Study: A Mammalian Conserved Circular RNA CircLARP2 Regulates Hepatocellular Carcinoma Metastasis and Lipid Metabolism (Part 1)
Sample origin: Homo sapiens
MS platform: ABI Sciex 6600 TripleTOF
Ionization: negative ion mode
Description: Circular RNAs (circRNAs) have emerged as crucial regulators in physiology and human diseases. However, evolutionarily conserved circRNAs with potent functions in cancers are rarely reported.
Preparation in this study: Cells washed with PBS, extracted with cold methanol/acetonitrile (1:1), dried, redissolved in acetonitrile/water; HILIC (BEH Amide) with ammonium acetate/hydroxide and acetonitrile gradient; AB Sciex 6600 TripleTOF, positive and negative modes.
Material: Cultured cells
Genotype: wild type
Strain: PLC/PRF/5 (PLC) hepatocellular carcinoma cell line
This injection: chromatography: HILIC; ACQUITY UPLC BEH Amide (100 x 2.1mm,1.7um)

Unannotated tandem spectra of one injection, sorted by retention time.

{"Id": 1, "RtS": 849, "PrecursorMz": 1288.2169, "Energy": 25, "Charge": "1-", "ms2": [[620.6019,10000],[391.9111,2284],[301.9031,4314],[170.1088,2593],[164.1223,2092],[141.9308,2573],[129.0660,2399]]}

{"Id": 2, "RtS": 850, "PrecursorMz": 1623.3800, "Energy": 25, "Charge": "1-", "ms2": [[811.6896,9204],[810.6868,9067],[649.6362,7153],[648.6329,10000],[367.3623,1078],[179.0560,1764],[119.0343,5220],[113.0236,3408],[101.0237,6270],[89.0235,8159]]}

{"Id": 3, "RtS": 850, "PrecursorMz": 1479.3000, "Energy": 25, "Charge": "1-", "ms2": [[940.2538,2666],[811.6931,10000],[810.6894,8369],[649.6398,4414],[648.6342,6045],[233.9597,2542],[119.0347,2849],[113.0241,3694],[101.0239,4041],[89.0236,4734]]}

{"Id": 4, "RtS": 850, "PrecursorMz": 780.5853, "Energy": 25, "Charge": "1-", "ms2": [[701.6036,677],[459.9897,497],[344.7291,466],[301.8989,511],[238.9059,558],[158.9752,7485],[115.9199,10000],[100.9329,1721]]}

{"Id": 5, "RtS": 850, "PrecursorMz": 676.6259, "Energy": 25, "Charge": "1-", "ms2": [[676.6314,10000],[371.9968,7920],[248.6985,7002],[194.1292,7378],[171.3058,7236],[77.1671,7256]]}

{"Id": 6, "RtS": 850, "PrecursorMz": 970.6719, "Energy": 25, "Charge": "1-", "ms2": [[832.6589,1393],[811.2068,612],[613.1563,586],[158.9751,9258],[115.9200,10000],[100.9331,2517]]}

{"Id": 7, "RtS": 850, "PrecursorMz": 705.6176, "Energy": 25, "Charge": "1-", "ms2": [[699.9871,1591],[620.6050,2126],[550.7980,1558],[541.4342,1633],[382.8070,1477],[84.0083,10000],[82.9535,3037]]}

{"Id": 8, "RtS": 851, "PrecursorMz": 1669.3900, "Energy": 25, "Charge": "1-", "ms2": [[811.6893,9878],[810.6862,10000],[649.6354,4456],[648.6324,6416],[179.0557,1656],[143.0345,771],[119.0342,2944],[113.0237,1879],[101.0236,3286],[89.0236,4734]]}

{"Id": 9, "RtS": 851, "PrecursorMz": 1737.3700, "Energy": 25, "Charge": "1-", "ms2": [[112.9849,10000]]}

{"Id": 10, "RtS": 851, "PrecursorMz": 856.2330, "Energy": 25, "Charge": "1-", "ms2": [[810.6858,9780],[648.6326,10000],[392.3911,930],[367.3599,873],[179.0558,1351],[161.0451,968],[119.0342,3708],[113.0238,2423],[101.0237,4351],[89.0236,6660]]}

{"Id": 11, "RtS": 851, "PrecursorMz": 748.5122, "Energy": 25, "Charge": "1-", "ms2": [[688.5487,415],[361.9715,236],[329.2503,244],[136.8519,219],[126.9044,10000]]}

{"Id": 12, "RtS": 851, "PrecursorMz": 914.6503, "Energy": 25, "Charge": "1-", "ms2": [[854.6662,2483],[367.3589,947],[365.3430,1710],[293.1766,1011],[281.2487,4861],[279.2347,4893],[253.2167,1467],[236.1065,1814],[103.0392,1429],[102.9560,10000]]}

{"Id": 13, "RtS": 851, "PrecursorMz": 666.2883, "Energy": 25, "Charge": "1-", "ms2": [[620.6007,10000],[590.5920,437],[588.5756,447],[392.3908,299],[366.3753,206],[364.3589,1231],[339.3273,247],[338.3440,332],[263.2389,557],[237.2229,368]]}

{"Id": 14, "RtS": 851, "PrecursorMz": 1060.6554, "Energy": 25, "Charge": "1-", "ms2": [[1013.0134,1025],[526.1840,893],[359.6546,951],[319.0840,911],[301.9030,1805],[284.7596,863],[229.2263,811],[180.9737,1373],[112.9849,10000]]}

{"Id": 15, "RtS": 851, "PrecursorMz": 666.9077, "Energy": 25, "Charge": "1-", "ms2": [[621.6031,1942],[620.6006,10000],[590.5856,736],[392.3935,425],[380.3565,471],[364.3603,2194],[339.3283,575],[338.3445,706],[263.2383,687],[237.2233,798]]}

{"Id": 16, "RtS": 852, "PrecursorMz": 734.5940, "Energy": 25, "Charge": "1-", "ms2": [[112.9848,10000],[87.0078,235]]}

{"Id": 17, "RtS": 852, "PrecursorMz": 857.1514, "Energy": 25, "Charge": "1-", "ms2": [[811.6896,5718],[810.6854,6543],[649.6362,5474],[648.6326,9712],[392.3920,1573],[179.0558,1976],[119.0343,6235],[113.0237,4041],[101.0236,6523],[89.0236,10000]]}

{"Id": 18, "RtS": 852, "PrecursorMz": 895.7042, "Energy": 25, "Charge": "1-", "ms2": [[810.6889,5342],[648.6332,5195],[202.9874,6519],[119.0346,2507],[118.9653,8384],[113.0237,2759],[101.0236,2532],[89.0236,4402],[84.0083,10000],[82.9532,4329]]}

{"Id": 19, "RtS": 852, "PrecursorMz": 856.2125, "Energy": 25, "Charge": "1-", "ms2": [[810.6851,10000],[648.6323,9248],[392.3932,828],[179.0557,1826],[161.0452,784],[143.0349,906],[119.0343,3943],[113.0237,2334],[101.0236,4099],[89.0236,6128]]}

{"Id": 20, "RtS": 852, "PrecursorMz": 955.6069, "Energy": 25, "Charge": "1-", "ms2": [[955.6003,5215],[909.6102,10000],[865.6002,1562],[863.6021,4602],[774.5820,1556],[231.9684,1606],[213.9580,2078],[203.9734,1816],[171.9460,3325],[112.9844,1736]]}

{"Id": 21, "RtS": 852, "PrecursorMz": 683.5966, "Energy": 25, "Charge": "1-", "ms2": [[408.3146,10000],[356.0357,9246],[78.9118,8567]]}

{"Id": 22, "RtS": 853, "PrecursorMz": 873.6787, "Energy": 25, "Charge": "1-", "ms2": [[813.6883,10000],[168.0429,1744],[78.9582,613]]}

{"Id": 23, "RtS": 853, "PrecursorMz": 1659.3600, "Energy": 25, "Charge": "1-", "ms2": [[847.6694,10000],[846.6672,7192],[739.4193,3921],[182.9495,3223],[178.9037,3418],[167.5113,3608],[134.7646,3298],[91.5095,3086],[91.2267,3623]]}

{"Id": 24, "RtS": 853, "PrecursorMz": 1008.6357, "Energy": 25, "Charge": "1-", "ms2": [[962.6284,1500],[894.6412,8354],[513.1423,1177],[202.9872,1685],[142.9666,1133],[118.9662,1593],[112.9849,10000]]}

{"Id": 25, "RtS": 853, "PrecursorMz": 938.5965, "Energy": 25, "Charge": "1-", "ms2": [[918.5186,391],[166.7417,305],[126.9044,10000],[105.3351,310],[98.0652,296]]}

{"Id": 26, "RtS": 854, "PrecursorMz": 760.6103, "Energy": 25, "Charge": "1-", "ms2": [[751.4977,218],[301.9452,359],[255.2330,311],[253.2182,212],[112.9848,10000]]}

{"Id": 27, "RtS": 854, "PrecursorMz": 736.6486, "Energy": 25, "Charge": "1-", "ms2": [[275.1312,214],[112.9849,684],[89.0235,10000]]}

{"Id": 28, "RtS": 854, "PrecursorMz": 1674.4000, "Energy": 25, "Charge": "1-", "ms2": [[802.6901,8960],[801.6857,10000],[198.4940,864],[168.0424,1854],[125.9200,801],[104.2812,621],[79.5215,653],[78.9581,803]]}

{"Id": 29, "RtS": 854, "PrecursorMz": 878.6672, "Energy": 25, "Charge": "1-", "ms2": [[832.6588,10000],[810.6843,4163],[775.3125,878],[648.6332,4846],[392.3889,940],[119.0348,1458],[113.0235,1538],[112.9269,994],[101.0235,1755],[89.0235,2937]]}

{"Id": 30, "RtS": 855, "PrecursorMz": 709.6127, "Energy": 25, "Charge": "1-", "ms2": [[548.6979,9018],[368.1764,9905],[217.0766,10000],[208.9308,8715],[198.1414,8704],[76.9837,9473]]}

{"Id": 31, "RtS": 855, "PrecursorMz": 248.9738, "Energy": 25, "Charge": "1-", "ms2": [[248.9739,10000],[180.9124,165],[112.9849,4441]]}

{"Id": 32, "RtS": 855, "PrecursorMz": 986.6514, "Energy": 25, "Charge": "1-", "ms2": [[662.6476,3675],[179.0557,4167],[174.9558,8287],[161.0454,3030],[146.9605,3280],[143.0344,2603],[119.0342,4297],[113.0237,6205],[101.0236,7387],[89.0235,10000]]}

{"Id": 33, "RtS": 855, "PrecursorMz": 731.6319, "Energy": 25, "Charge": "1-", "ms2": [[481.8323,2078],[429.9372,2211],[419.7314,2314],[331.7990,1779],[281.2512,2177],[255.2350,2404],[164.0662,1768],[119.9094,1798],[84.0083,10000],[82.9533,5596]]}

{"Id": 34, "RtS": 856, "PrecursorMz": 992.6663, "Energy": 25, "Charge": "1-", "ms2": [[832.6526,585],[180.9729,1058],[174.9559,798],[112.9849,10000]]}

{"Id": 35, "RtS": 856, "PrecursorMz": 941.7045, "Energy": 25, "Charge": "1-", "ms2": [[895.6395,509],[881.6816,427],[813.6921,693],[744.9850,273],[316.8134,243],[305.2484,347],[129.9750,357],[128.9588,497],[126.9047,240],[112.9849,10000]]}

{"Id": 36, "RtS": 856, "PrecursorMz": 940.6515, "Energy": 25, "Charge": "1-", "ms2": [[894.6389,3018],[880.6786,1772],[367.3590,1729],[305.2493,4497],[293.1769,1455],[279.2352,2078],[202.9872,1763],[128.9588,3789],[118.9653,1460],[112.9848,10000]]}

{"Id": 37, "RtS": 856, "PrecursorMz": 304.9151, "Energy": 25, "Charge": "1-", "ms2": [[304.9161,293],[174.9559,10000],[146.9608,1663]]}

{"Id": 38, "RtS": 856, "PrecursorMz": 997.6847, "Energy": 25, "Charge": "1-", "ms2": [[801.6862,834],[736.1343,311],[694.0142,289],[180.9729,1216],[113.0434,252],[112.9849,10000]]}

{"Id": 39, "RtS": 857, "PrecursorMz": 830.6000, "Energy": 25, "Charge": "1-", "ms2": [[770.5823,2158],[726.2225,561],[301.9036,1179],[281.2497,10000],[253.2182,669],[112.9850,661],[103.9529,556]]}

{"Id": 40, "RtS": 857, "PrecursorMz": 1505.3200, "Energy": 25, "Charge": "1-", "ms2": [[697.7367,9087],[228.3659,9712],[208.5781,8525],[195.5505,10000],[116.9341,9160],[95.0471,7549],[83.9314,9097],[82.1048,8447],[81.4033,7827]]}

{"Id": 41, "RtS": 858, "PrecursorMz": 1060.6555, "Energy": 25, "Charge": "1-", "ms2": [[559.1235,1448],[174.9562,8745],[146.9616,1888],[122.0152,1385],[112.9849,10000]]}

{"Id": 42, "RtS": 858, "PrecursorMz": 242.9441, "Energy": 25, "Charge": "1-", "ms2": [[174.9558,10000],[146.9607,2593]]}

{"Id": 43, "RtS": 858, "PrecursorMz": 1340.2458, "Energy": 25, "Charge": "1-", "ms2": [[646.6124,10000],[564.9622,3376],[531.6844,3491],[440.4222,3567],[420.0688,4673],[394.1028,3770],[301.9036,8164],[264.8022,3201],[226.7607,3345],[151.0177,3115]]}

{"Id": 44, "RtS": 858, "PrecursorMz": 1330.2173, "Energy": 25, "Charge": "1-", "ms2": [[1181.9111,8926],[676.8545,8638],[301.9457,10000],[181.0160,6445],[144.9385,6714],[87.9575,7627]]}

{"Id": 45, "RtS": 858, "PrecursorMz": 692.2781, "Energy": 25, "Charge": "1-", "ms2": [[646.6167,10000],[616.6078,594],[614.5878,323],[408.3845,235],[392.3913,1970],[367.3612,434],[366.3774,710],[349.3497,359],[261.2243,569],[235.2088,634]]}

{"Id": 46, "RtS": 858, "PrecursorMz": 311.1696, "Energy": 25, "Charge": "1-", "ms2": [[311.1692,1980],[242.9446,320],[223.0408,228],[174.9558,10000],[146.9607,805]]}

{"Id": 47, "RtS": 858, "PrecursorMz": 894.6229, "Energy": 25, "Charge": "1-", "ms2": [[894.6268,7471],[848.3704,1906],[826.6320,4453],[630.3787,2593],[367.3595,5200],[365.3418,2139],[281.2505,5312],[279.2339,10000],[152.9958,1921],[136.0760,1731]]}

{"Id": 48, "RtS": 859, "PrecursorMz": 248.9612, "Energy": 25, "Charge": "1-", "ms2": [[180.9736,253],[180.9109,443],[112.9849,10000]]}

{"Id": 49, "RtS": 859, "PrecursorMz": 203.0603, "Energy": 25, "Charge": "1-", "ms2": [[203.0602,2639],[201.0443,271],[161.0129,10000],[160.8929,357],[158.9970,577],[156.9994,503],[118.9656,1049],[114.9380,1010]]}

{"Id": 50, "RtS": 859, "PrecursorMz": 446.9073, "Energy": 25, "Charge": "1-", "ms2": [[363.3801,331],[300.2496,330],[242.9438,4636],[199.1095,330],[174.9560,10000]]}

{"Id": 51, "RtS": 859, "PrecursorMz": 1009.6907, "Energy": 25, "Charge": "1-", "ms2": [[987.8790,304],[813.6828,958],[602.1398,251],[414.4202,210],[281.2507,1489],[279.2331,233],[255.2341,250],[253.2177,478],[180.9728,1174],[112.9849,10000]]}

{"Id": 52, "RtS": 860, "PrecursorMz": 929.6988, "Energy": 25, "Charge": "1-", "ms2": [[869.6880,756],[801.6860,1035],[500.3334,222],[380.3643,432],[379.3611,278],[282.2528,893],[281.2491,1584],[267.2327,501],[112.9849,10000]]}

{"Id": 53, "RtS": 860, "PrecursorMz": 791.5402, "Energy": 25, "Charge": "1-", "ms2": [[791.5411,10000],[745.5347,3518],[731.5700,3137],[518.0054,2512],[509.3257,2791],[185.9505,2223],[103.9195,6597]]}

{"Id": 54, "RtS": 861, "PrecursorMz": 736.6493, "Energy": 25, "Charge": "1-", "ms2": [[301.9475,1129],[122.3166,483],[102.1583,443],[90.7686,503],[89.0236,10000]]}

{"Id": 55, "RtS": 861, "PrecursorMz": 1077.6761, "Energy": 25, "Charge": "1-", "ms2": [[909.0756,428],[398.7280,369],[278.2092,378],[248.9620,719],[180.9733,960],[112.9849,10000]]}

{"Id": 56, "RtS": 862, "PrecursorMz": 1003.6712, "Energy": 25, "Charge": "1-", "ms2": [[577.0453,651],[301.9540,512],[215.1327,1460],[174.9557,10000],[146.9606,2445],[131.0366,481]]}

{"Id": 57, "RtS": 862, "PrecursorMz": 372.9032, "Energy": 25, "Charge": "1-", "ms2": [[304.9146,3826],[303.8110,482],[269.0920,493],[236.9331,535],[174.9559,10000],[96.9366,427]]}

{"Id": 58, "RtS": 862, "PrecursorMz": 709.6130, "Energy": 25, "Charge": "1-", "ms2": [[635.1953,6475],[554.6948,6880],[535.2939,6421],[504.2474,7056],[419.8690,6509],[396.6725,6216],[260.2292,6323],[246.0679,6206],[215.9234,10000],[192.9971,6528]]}

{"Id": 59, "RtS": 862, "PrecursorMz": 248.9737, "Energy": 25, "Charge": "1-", "ms2": [[248.9739,8354],[180.9729,220],[180.9103,388],[112.9849,10000]]}

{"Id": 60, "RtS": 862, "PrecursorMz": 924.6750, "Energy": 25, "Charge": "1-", "ms2": [[864.6862,1970],[683.2468,733],[640.6599,757],[595.2224,798],[424.1682,734],[403.8764,737],[401.9330,747],[391.3604,2075],[112.9849,10000],[108.0116,771]]}
